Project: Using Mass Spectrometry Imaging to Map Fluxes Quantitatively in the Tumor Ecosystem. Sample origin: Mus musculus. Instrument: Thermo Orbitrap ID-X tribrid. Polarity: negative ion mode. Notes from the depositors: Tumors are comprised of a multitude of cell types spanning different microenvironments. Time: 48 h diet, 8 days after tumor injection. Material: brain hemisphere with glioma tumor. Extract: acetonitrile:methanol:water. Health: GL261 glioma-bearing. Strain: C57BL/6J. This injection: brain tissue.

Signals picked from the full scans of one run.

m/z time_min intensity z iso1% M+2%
112.985 1.78 7.1e4 1 3 -
237.124 1.78 3.8e4 - - -
556.325 1.78 3.5e4 1 20 4
87.009 1.78 3.4e4 - - -
89.024 1.81 2.8e6 1 5 -
89.023 1.81 3.8e5 - - -
83.025 1.81 1.7e5 1 2 -
482.254 1.87 1.6e5 2 48 -
468.239 1.87 3.8e4 2 49 -
76.970 1.90 1.4e5 - - -
187.042 1.93 2.1e5 - - -
218.103 1.96 1.5e5 1 7 -
90.028 1.96 1.1e5 - - -
186.045 1.99 7.7e4 - - -
89.024 2.11 7.8e6 1 0 1
90.028 2.14 3.6e5 1 1 -
111.020 2.14 1.0e5 1 5 -
89.024 2.17 9.3e6 1 0 1
187.042 2.17 7.7e5 1 4 1
186.045 2.17 1.7e5 1 3 20
270.976 2.20 3.4e4 - - -
94.980 2.23 4.1e5 - - -
181.050 2.23 1.0e5 1 7 -
103.040 2.26 2.2e5 1 4 -
76.970 2.26 1.6e5 - - -
116.928 2.29 3.5e4 - - -
134.047 2.35 1.2e5 - - -
91.022 2.35 1.2e5 - - -
94.980 2.35 1.1e5 - - -
94.981 2.39 6.2e5 - - -
172.958 2.39 3.2e4 - - -
152.002 2.42 3.5e5 1 3 5
166.054 2.45 3.8e4 - - -
152.002 2.48 4.3e5 1 3 4
91.022 2.48 1.5e5 1 6 3
135.050 2.51 4.9e4 1 5 -
103.039 2.51 4.3e4 - - -
76.970 2.57 2.9e5 - - -
107.036 2.57 7.4e4 - - -
134.047 2.63 2.5e6 1 6 -
89.024 2.63 7.5e5 - - -
94.981 2.66 6.7e5 - - -
103.040 2.66 3.0e5 - - -
91.022 2.66 1.6e5 - - -
107.036 2.66 8.8e4 1 4 -
533.187 2.66 7.4e4 1 21 3
135.044 2.66 4.2e4 1 7 -
266.090 2.69 3.6e5 1 8 -
312.095 2.69 5.8e4 1 8 -
128.035 2.71 7.9e4 - - -
129.019 2.74 5.4e4 - - -
103.039 2.83 6.7e4 - - -
191.020 2.83 4.8e4 - - -
187.042 2.86 6.0e4 - - -
124.990 2.86 4.0e4 1 16 25
482.349 2.89 9.9e5 1 25 4
94.981 2.89 9.4e5 - - -
124.991 2.89 2.7e5 1 2 4
112.052 2.89 5.9e4 1 6 -
166.054 2.89 4.3e4 - - -
79.957 2.89 4.1e4 - - -
128.035 2.92 2.7e5 - - -
91.022 2.92 2.0e5 - - -
283.264 2.92 7.2e4 1 20 -
466.354 2.92 6.3e4 - - -
875.672 2.92 6.0e4 1 54 17
76.970 2.94 4.5e5 - - -
201.113 2.94 7.8e4 1 10 -
95.980 2.94 4.7e4 - - -
126.905 2.94 4.2e4 - - -
75.009 2.97 1.0e5 - - -
91.040 2.97 5.9e4 - - -
452.338 3.00 2.0e5 1 30 -
103.040 3.03 4.9e5 - - -
76.970 3.03 4.2e5 - - -
454.317 3.06 6.0e6 1 27 4
94.981 3.06 9.3e5 - - -
255.233 3.06 1.5e5 - - -
293.176 3.06 3.4e4 - - -
438.323 3.08 6.7e5 1 26 4
89.024 3.08 5.4e5 - - -
847.641 3.08 2.5e5 1 55 15
422.328 3.08 6.2e4 1 24 -
251.079 3.08 3.7e4 1 10 -
243.058 3.11 3.4e4 - - -
111.020 3.14 4.6e5 1 2 1
75.009 3.14 4.1e5 - - -
75.008 3.14 5.7e4 - - -
171.066 3.14 5.6e4 - - -
135.031 3.17 2.2e5 - - -
243.062 3.20 6.8e5 1 10 1
91.022 3.20 1.9e5 - - -
289.068 3.20 4.0e4 1 12 -
171.066 3.22 1.2e5 - - -
126.905 3.22 4.0e4 - - -
116.928 3.22 3.2e4 - - -
75.008 3.25 8.9e4 - - -
217.083 3.25 7.8e4 1 11 -
243.059 3.25 5.7e4 1 13 14
136.034 3.25 3.5e4 - - -
